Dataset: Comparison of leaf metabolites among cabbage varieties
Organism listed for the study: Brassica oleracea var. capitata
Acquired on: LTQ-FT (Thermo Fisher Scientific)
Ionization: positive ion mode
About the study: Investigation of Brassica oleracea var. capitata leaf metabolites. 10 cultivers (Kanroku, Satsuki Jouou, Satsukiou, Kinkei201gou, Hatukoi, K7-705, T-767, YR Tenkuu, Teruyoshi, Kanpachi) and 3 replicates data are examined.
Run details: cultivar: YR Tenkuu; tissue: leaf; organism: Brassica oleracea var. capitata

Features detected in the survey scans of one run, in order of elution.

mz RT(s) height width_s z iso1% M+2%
610.273 264 3.2e4 11 - - -
540.612 264 3.1e4 7 3 66 -
1360.761 264 2.6e4 14 - - -
1101.618 264 2.1e4 22 - - -
1362.267 264 2.0e4 14 - - -
834.409 264 1.9e4 9 1 49 -
376.033 264 1.4e4 17 - - -
1101.770 264 1.3e4 14 1 55 -
657.266 264 9.1e3 14 - - -
1080.889 264 8.2e3 17 - - -
626.279 264 8.1e3 19 - - -
1279.558 264 7.8e3 14 - - -
818.869 264 4.2e3 17 - - -
312.998 266 1.8e4 14 - - -
269.948 266 8.2e3 21 - - -
1220.566 266 6.9e3 23 - - -
822.411 266 6.5e3 26 - - -
1119.653 266 4.7e3 14 - - -
267.946 266 4.1e3 28 - - -
1122.546 266 4.0e3 11 2 192 -
378.040 268 6.7e3 14 - - -
1081.223 268 5.8e3 16 - - -
818.899 268 5.5e3 14 - - -
844.459 268 4.8e3 150 - - -
986.309 268 3.7e3 28 - - -
810.339 270 2.6e4 16 - - -
1217.518 270 6.5e3 28 - - -
609.222 270 5.7e3 17 - - -
1361.215 270 5.7e3 23 - - -
1115.023 270 5.4e3 19 - - -
810.979 270 4.7e3 15 - - -
311.006 270 4.5e3 16 - - -
812.922 270 3.3e3 12 - - -
313.991 271 8.5e3 19 - - -
821.389 271 6.2e3 20 2 105 -
223.517 271 6.0e3 17 - - -
834.392 271 5.1e3 17 - - -
1118.653 271 4.4e3 21 - - -
311.007 271 2.6e3 16 - - -
608.266 273 5.8e3 21 - - -
